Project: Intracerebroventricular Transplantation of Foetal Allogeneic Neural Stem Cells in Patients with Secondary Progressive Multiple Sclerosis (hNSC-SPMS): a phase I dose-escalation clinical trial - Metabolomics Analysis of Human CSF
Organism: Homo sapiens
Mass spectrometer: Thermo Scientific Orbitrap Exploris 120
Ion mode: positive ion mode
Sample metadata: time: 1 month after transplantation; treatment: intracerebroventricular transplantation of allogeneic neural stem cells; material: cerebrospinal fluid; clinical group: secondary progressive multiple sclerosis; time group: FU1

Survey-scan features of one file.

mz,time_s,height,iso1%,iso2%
111.0806,118,6.7e4,-,-
365.1570,118,6.1e4,-,-
211.0965,119,5.4e5,-,-
179.0637,119,2.5e5,-,-
249.1097,119,2.2e5,-,-
88.5092,119,1.6e5,-,-
555.1763,119,1.3e5,-,-
520.3400,119,1.2e5,-,-
219.0992,119,6.5e4,-,-
183.0781,119,6.8e5,-,-
301.2850,119,3.0e5,-,-
230.2479,119,2.7e5,-,-
139.0754,119,2.1e5,-,-
293.1723,119,2.0e5,-,-
123.9645,119,1.6e5,-,-
217.0811,119,1.2e5,-,-
129.1275,119,9.8e4,-,-
105.9538,119,6.3e4,-,-
213.1849,119,5.3e4,-,-
347.1466,119,4.7e4,-,-
238.1777,119,7.5e5,-,-
376.2021,119,2.4e5,-,-
350.2228,119,1.7e5,-,-
198.1852,119,1.5e5,-,-
707.1695,119,1.2e5,-,-
181.1587,119,7.8e4,-,-
381.1886,119,6.7e4,-,-
225.1123,119,6.6e4,-,-
595.2226,119,4.6e4,-,-
255.1202,119,3.8e5,-,-
280.1883,119,3.0e5,-,-
203.0811,119,1.4e5,-,-
142.1227,119,1.4e5,-,-
99.0807,119,1.2e5,-,-
263.0890,119,9.4e4,-,-
309.2035,119,8.3e4,-,-
167.9985,119,6.8e4,-,-
349.1622,119,6.0e4,-,-
238.1203,120,5.7e5,-,-
161.0961,120,3.1e5,-,-
260.1022,120,2.8e5,-,-
183.1380,120,2.8e5,-,-
145.9855,120,2.7e5,-,-
389.2510,120,2.3e5,-,-
295.1514,120,1.8e5,-,-
165.1274,120,1.5e5,-,-
201.1485,120,1.2e5,-,-
68.9935,120,1.1e5,-,-
323.1464,120,1.1e5,-,-
179.1066,120,8.8e4,-,-
240.1569,120,7.7e4,-,-
241.1799,120,6.0e4,-,-
704.2111,120,5.4e4,-,-
223.1692,120,4.7e4,-,-
405.2848,120,7.9e5,23,-
151.1230,120,3.4e5,-,-
369.2636,120,1.7e5,-,-
229.2162,120,1.3e5,-,-
288.2534,120,1.1e5,-,-
305.1359,120,8.1e4,-,-
385.1835,120,5.2e4,-,-
250.6190,120,4.7e4,-,-
288.2897,120,1.4e5,-,-
103.9556,120,1.2e5,-,-
90.0085,120,1.1e5,-,-
383.2042,120,8.6e4,-,-
230.1056,120,7.8e4,-,-
336.3262,120,7.6e4,-,-
220.2060,120,7.1e4,-,-
152.0165,120,7.1e4,-,-
485.2255,120,5.5e4,-,-
379.1727,120,5.2e4,-,-
495.2548,120,5.0e4,-,-
353.1572,120,4.8e4,-,-
407.2040,120,4.8e4,-,-
367.1729,120,4.6e4,-,-
212.1645,120,4.8e5,-,-
422.3114,120,2.9e5,22,-
319.1879,120,9.5e4,-,-
177.1274,120,5.5e4,-,-
171.1492,121,7.9e5,-,-
285.0945,121,6.9e5,-,-
221.1148,121,4.2e5,-,-
297.1671,121,2.2e5,-,-
287.1833,121,7.3e4,-,-
351.1779,121,6.7e4,-,-
363.1778,121,6.1e4,-,-
275.1254,121,5.9e4,-,-
393.1885,121,5.5e4,-,-
397.1833,121,4.8e4,-,-
261.1097,121,1.1e5,-,-
137.1074,121,8.4e4,-,-
286.2741,121,6.0e4,-,-
319.1516,121,5.9e4,-,-
278.1726,121,5.4e4,-,-
293.1959,121,5.1e5,-,-
145.0760,121,3.6e5,-,-
130.5334,121,1.9e5,-,-
241.1436,121,1.2e5,-,-
245.2111,121,7.3e4,-,-
